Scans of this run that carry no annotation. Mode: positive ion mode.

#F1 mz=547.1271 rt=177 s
{"mz_array": [275.048,289.027,257.037,302.100,298.064,201.102,276.051,459.147,229.155,159.092,274.039,188.070,130.065,461.126,319.037,205.097,263.139,247.108,229.097,116.071,273.033,505.117,129.102,259.053,110.071,156.077,435.188,485.126,301.027,162.022,290.030,320.037,316.074], "intensity_array": [100,33,23,19,18,8,7,7,6,5,5,5,5,4,4,4,4,3,3,3,3,3,3,3,3,3,2,2,2,2,2,2,2]}

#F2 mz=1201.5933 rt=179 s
{"mz_array": [522.219,621.288,540.229,411.187,310.139,754.324,314.134,643.293,639.298,231.098,439.182,328.150,853.393,736.314,772.335,510.255,429.197,871.405,924.428,332.145,625.283,181.097,213.087,504.208,199.107,657.309,593.294,597.288,421.171,724.352,942.440,995.467,286.139,558.240,528.265,427.182], "intensity_array": [100,75,55,43,40,35,32,30,29,28,26,24,23,23,20,19,17,17,16,16,16,15,14,14,13,13,12,12,12,11,11,10,10,10,10,9]}

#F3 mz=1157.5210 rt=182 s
{"mz_array": [647.278,511.251,398.167,284.139,630.251,396.224,648.280,341.161,256.144,283.140,428.193,629.267,483.256,760.361,410.182,494.223,497.213,381.140,550.225,515.224,125.071,284.124,612.240,368.228,466.228,346.136,266.113,611.255,228.134,364.147,169.097,512.254,213.087,794.383,220.093,159.091], "intensity_array": [100,31,24,24,15,15,13,12,10,10,10,9,8,8,6,6,6,5,5,5,5,5,4,4,4,4,4,3,3,3,3,3,3,3,3,3]}

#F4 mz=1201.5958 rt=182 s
{"mz_array": [522.219,621.287,540.231,411.187,643.293,310.140,639.297,439.180,231.097,754.326,328.150,314.134,510.255,332.145,924.430,853.392,625.281,1013.473,736.313,871.392,213.087,772.336,199.107,445.193,286.139,942.437,657.309,397.208,526.249,866.426,296.124,428.215,357.176,492.246,597.287,742.359], "intensity_array": [100,66,58,49,48,40,39,36,35,34,29,28,28,25,24,24,21,21,19,19,18,17,15,14,14,13,13,13,12,12,12,11,11,11,10,10]}

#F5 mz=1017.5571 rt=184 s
{"mz_array": [570.287,754.409,683.371,483.256,499.250,396.224,370.172,481.240,325.187,552.276,414.235,588.298,701.384,665.362,811.429,412.256,412.219,341.182,453.208,772.421,554.292,928.506,430.265,736.398,910.496,1017.558,299.135,230.114,525.303,323.171,471.219,388.182,410.203,501.266,572.302,382.172], "intensity_array": [100,68,62,51,48,45,45,42,40,38,34,32,32,32,28,28,27,27,26,25,25,24,24,24,23,22,22,21,21,20,19,18,18,18,18,18]}

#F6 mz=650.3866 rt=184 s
{"mz_array": [507.328,325.187,211.144,535.323,422.239,212.103,183.149,405.213,650.387,308.160,326.207,116.071,518.296,394.244,309.155,229.154,307.176,508.332,324.228,536.326,497.236,377.217,263.139,213.123,297.192,537.303,440.250,326.189,423.242,195.076,393.249,129.102,406.197,167.081,490.302,110.071], "intensity_array": [100,88,88,80,79,73,52,49,37,29,29,28,27,24,19,17,16,15,13,11,9,9,9,9,9,8,8,8,8,7,7,7,6,6,6,5]}

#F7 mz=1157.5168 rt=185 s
{"mz_array": [647.278,511.250,398.166,284.139,396.223,648.280,630.252,256.144,341.161,428.192,283.140,760.360,629.267,125.071,497.212,284.123,483.254,410.182,213.087,466.230,266.114,220.093,611.252,368.229,515.224,494.223,777.357,612.242,185.092,493.238,381.140,228.134,882.579,224.103,379.196,231.076], "intensity_array": [100,35,27,22,16,16,15,14,12,10,10,9,7,7,6,6,6,6,5,5,5,5,5,5,4,4,4,4,3,3,3,3,3,3,3,3]}

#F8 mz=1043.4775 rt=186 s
{"mz_array": [533.235,398.167,511.250,284.139,396.224,256.144,428.192,341.161,283.140,534.238,515.224,483.255,646.319,284.124,381.140,494.223,436.182,466.229,266.113,512.253,125.071,228.134,368.229,497.214,410.183,213.087,169.097,399.169,159.092,380.156,591.276,353.145,493.240,185.092,141.102,317.109], "intensity_array": [100,47,46,43,18,18,14,14,13,13,12,11,11,9,9,9,7,7,6,6,5,5,5,5,5,5,4,4,3,3,3,3,3,3,3,3]}

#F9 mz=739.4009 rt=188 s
{"mz_array": [398.167,511.251,229.155,396.224,284.124,483.256,494.225,283.140,381.140,466.230,213.087,169.097,228.134,507.292,266.113,512.253,353.145,399.170,368.228,343.161,591.277,185.092,141.102,342.239,110.071,186.087,129.102,380.156,370.171,263.139,213.123,397.227,512.211,120.081,367.233,495.226], "intensity_array": [100,96,56,32,25,22,21,20,19,17,15,14,13,13,13,12,11,9,9,9,8,8,7,7,6,6,6,6,5,5,5,4,4,4,4,4]}

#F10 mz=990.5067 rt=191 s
{"mz_array": [507.238,297.101,394.154,479.243,990.506,298.176,484.276,786.396,489.227,110.071,703.359,508.312,187.108,280.165,279.091,508.240,269.106,490.301,288.155,694.412,804.407,376.143,197.128,972.496,407.264,675.364,169.133,461.233,768.385,211.144,480.245,685.347,787.400,466.265,395.157,183.149], "intensity_array": [100,88,43,43,39,28,26,25,22,18,17,16,15,14,14,13,13,12,11,11,10,9,8,7,7,7,7,7,7,6,6,6,6,6,6,5]}

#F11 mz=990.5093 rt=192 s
{"mz_array": [507.238,297.101,394.154,479.243,990.507,298.176,786.395,484.276,489.228,703.360,508.312,288.155,187.108,110.071,508.241,280.165,279.091,269.106,490.302,169.134,694.410,787.398,804.406,197.128,461.232,376.144,407.265,183.149,308.196,298.104,972.494,768.385,211.144,395.156,348.148,604.290], "intensity_array": [100,85,44,42,38,28,27,26,22,20,17,16,15,15,13,13,12,12,10,10,8,7,7,7,6,6,6,6,6,6,6,5,5,5,4,4]}

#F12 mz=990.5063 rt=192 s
{"mz_array": [507.238,297.101,394.154,479.243,990.507,298.176,484.275,786.396,489.227,703.359,280.166,110.071,187.107,508.314,288.156,279.091,694.412,490.302,804.405,269.107,376.144,211.144,197.128,675.364,461.232,407.265,508.240,685.348,183.149,169.133,704.360,972.491,604.291,466.265,348.149,768.387], "intensity_array": [100,83,46,43,35,25,21,21,20,19,17,15,13,12,11,11,9,9,9,9,8,8,8,8,8,8,7,7,6,6,6,5,5,5,5,4]}

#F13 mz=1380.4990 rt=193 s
{"mz_array": [169.049,205.070,141.054,187.060,109.028,127.039,159.065,391.123,247.081,381.139,327.107,285.097,267.086,363.129,145.049,345.118,229.071,405.139,219.086,261.097,253.071,295.081,313.091,177.075,193.049,377.144,235.060,271.081,111.044,225.075,289.091,355.102,373.112,249.075,395.154,243.086], "intensity_array": [100,100,99,75,64,59,53,41,35,32,30,27,25,24,22,21,21,21,19,18,18,17,16,16,15,14,14,13,13,10,10,10,9,9,9,9]}

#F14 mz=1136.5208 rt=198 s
{"mz_array": [825.434,284.124,397.208,496.276,369.213,923.411,468.282,625.319,826.437,312.155,610.318,709.390,807.423,429.234,478.266,593.292,155.081,527.212,201.123,542.318,186.124,480.210,330.166,300.154,214.118,301.150,497.278,694.338,681.391,379.197,582.323,712.349,213.160,597.324,449.203,398.211], "intensity_array": [100,72,68,37,31,26,16,15,15,15,14,11,10,10,9,8,7,7,6,6,6,6,5,5,5,5,5,5,4,4,4,4,4,4,4,4]}

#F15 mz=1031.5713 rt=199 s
{"mz_array": [570.288,683.372,754.409,370.172,811.430,552.277,499.251,481.240,483.256,396.224,414.234,325.187,341.182,313.187,701.383,299.135,554.293,426.270,665.361,736.398,412.219,772.419,588.298,230.113,343.197,398.276,453.245,388.182,1031.569,453.209,501.266,327.239,444.281,515.317,942.523,656.361], "intensity_array": [100,76,68,52,50,48,47,46,46,40,36,35,35,32,31,30,29,29,29,29,27,26,26,24,23,23,23,23,23,23,21,21,21,20,20,20]}

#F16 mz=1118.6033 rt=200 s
{"mz_array": [639.308,657.319,568.272,752.393,770.403,396.224,410.203,370.172,483.256,823.429,841.438,313.187,230.113,414.234,586.283,325.187,426.271,398.276,481.240,428.213,270.144,301.150,444.281,788.413,299.134,675.331,256.165,554.292,355.234,242.150,341.181,898.460,453.245,497.236,570.288,446.225], "intensity_array": [100,73,66,62,62,61,59,53,50,49,49,43,41,41,41,40,40,40,38,37,36,32,32,31,31,31,31,30,30,30,29,29,29,29,28,28]}

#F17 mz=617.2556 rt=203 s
{"mz_array": [497.235,617.256,293.124,498.238,361.219,481.240,413.145,276.098,251.102,479.224,392.192,512.213,116.070,120.081,412.114,396.119,115.086,231.076,205.118,263.139], "intensity_array": [100,33,16,16,12,8,7,6,5,4,3,3,3,3,3,2,2,2,2,2]}

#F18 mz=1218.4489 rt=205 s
{"mz_array": [109.028,205.070,169.049,187.060,127.039,229.107,289.128,145.049,391.123,141.054,201.075,159.065,313.091,433.170,295.081,475.180,139.039,271.081,355.102,229.071,247.081,373.112,235.060,247.117,253.070,206.074,103.039,409.133,289.092,257.102,113.059,217.049,197.081], "intensity_array": [100,84,66,47,45,25,16,15,13,11,10,9,8,8,7,7,6,5,5,5,5,5,5,4,4,3,3,3,3,3,2,2,2]}

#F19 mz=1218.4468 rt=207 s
{"mz_array": [109.028,205.070,169.049,127.039,187.060,229.107,145.049,289.128,141.054,391.123,201.076,295.081,229.071,475.180,313.092,139.039,271.081,235.060,247.081,355.102,433.170,373.112,253.071,257.102,159.065,103.039,217.049,113.060,289.092,409.133,110.032], "intensity_array": [100,74,60,50,43,27,16,15,14,11,10,7,6,6,5,5,5,5,5,4,4,4,4,4,3,3,3,3,3,2,2]}

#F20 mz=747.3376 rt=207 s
{"mz_array": [244.165,747.336,357.111,226.155,129.102,147.113,329.116,245.169,488.286,358.114,232.063,130.086,116.070,227.139,341.181,391.233,504.178,619.326,209.128,217.133,120.081,101.107,341.218,187.107], "intensity_array": [100,61,40,34,25,13,7,6,6,5,4,4,4,4,4,3,3,3,3,3,3,2,2,2]}

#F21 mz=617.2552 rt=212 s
{"mz_array": [481.240,617.256,277.129,482.243,413.145,361.219,497.234,205.118,260.103,463.229,235.108,376.197,512.213,359.171,396.118,394.208], "intensity_array": [100,35,18,15,14,7,6,6,6,6,6,4,3,2,2,2]}

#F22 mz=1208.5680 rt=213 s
{"mz_array": [1208.568,512.209,1022.491,283.140,879.432,340.188,554.320,513.215,247.112,440.226,512.245,978.892,211.144,968.503,890.402,397.182,867.009,978.791,436.709,585.056,839.637,496.131,415.195,256.105,610.178,245.837,351.118,549.051,129.984,129.159], "intensity_array": [100,13,4,3,2,2,2,2,2,2,2,2,2,2,2,2,2,2,2,2,1,1,1,1,1,1,1,1,1,1]}

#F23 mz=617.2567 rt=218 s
{"mz_array": [481.240,617.256,277.129,482.243,413.145,361.219,205.118,463.230,497.235,260.103,235.108,376.197,396.118,231.076,512.213,359.171], "intensity_array": [100,33,18,17,14,7,7,6,6,6,5,4,3,3,2,2]}

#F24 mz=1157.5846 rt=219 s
{"mz_array": [229.154,212.103,440.250,534.219,690.345,605.256,718.338,587.245,700.329,516.207,401.181,419.192,569.234,470.203,167.081,314.149,498.198,120.081,534.256,316.150,230.158,343.197,452.191,304.165,629.291,672.334,619.308,387.187,553.332,673.319,350.134,647.301,185.092,184.108,601.296,929.438], "intensity_array": [100,43,36,35,33,28,22,14,14,12,11,11,10,9,9,8,8,6,6,5,5,5,5,5,5,5,5,5,5,5,5,5,5,5,5,4]}

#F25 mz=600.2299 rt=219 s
{"mz_array": [396.119,231.076,216.113,276.098,397.122,368.124,232.080,217.097,480.208,347.171,375.166,260.103,352.129,495.187], "intensity_array": [100,100,15,13,11,8,6,5,5,4,3,3,3,2]}

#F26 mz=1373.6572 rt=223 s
{"mz_array": [229.155,212.103,534.218,440.251,516.209,167.081,821.326,934.412,647.305,498.199,916.402,803.319,553.333,343.198,619.271,314.150,551.244,605.257,534.180,309.144,906.418,470.203,120.081,930.319,325.186,587.244,1136.711,585.249,417.196,748.347,184.108,463.219,855.971,577.240,539.663,621.933], "intensity_array": [100,50,36,36,14,10,9,9,8,8,7,7,7,6,6,5,5,5,5,5,5,5,4,4,4,4,4,4,4,4,4,4,4,4,4,3]}

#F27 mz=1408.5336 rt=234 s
{"mz_array": [109.028,141.054,169.049,205.070,127.039,187.060,229.107,159.065,327.107,247.081,289.128,381.139,285.097,363.128,267.086,201.076,447.185,229.071,145.049,177.076,391.122,261.096,253.070,345.117,111.044,313.091,235.059,271.081,405.175,289.091,295.081,139.039,353.144,193.049,475.178,299.112], "intensity_array": [100,70,61,44,39,34,24,19,18,16,16,13,12,12,11,10,10,9,9,9,8,7,7,7,7,6,6,6,6,6,6,5,5,5,5,4]}

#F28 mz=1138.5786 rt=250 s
{"mz_array": [424.182,537.266,378.177,406.172,509.271,652.329,120.081,469.244,441.248,294.181,1023.511,491.260,233.164,519.256,326.171,213.087,684.335,355.198,487.254,425.185,538.269,358.213,211.144,666.309,656.339,799.397,322.176,270.108,571.250,212.103,383.192,340.186,155.081,995.521,680.340,653.335], "intensity_array": [100,79,66,59,36,29,21,19,16,15,14,14,13,11,11,10,10,10,9,9,8,8,7,7,7,7,7,7,6,6,6,6,5,5,5,5]}

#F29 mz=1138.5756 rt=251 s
{"mz_array": [424.182,406.172,378.177,537.266,509.272,652.330,469.244,120.081,519.256,441.251,294.182,233.164,213.087,491.261,1023.512,270.108,212.103,666.311,425.185,407.175,355.197,680.341,326.171,383.192,799.397,538.269,571.252,322.177,684.332,623.320,653.330,378.154,155.081,211.143,510.271,340.186], "intensity_array": [100,70,70,54,38,33,20,18,18,15,15,12,12,11,11,10,9,8,8,7,7,7,7,7,7,6,6,6,5,5,5,5,5,5,4,4]}

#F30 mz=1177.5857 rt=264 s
{"mz_array": [424.182,537.266,406.172,378.177,652.329,509.271,159.091,480.260,508.254,355.198,498.270,519.255,526.265,425.184,491.260,322.176,538.269,838.409,326.169,212.103,270.108,695.348,294.180,397.223,383.192,723.342,281.124,737.363,1062.524,492.257,666.310,213.087,379.180,211.144,1177.578,300.170], "intensity_array": [100,73,71,69,39,30,25,25,22,10,9,9,8,8,7,7,7,7,7,7,6,6,6,6,5,5,5,5,5,4,4,4,4,4,4,4]}

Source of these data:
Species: Streptomyces sp.
Acquired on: Q Exactive
Medium: ISP-2 agar
Extract: methanol
Material: culture extract
Time: 14 days
Method: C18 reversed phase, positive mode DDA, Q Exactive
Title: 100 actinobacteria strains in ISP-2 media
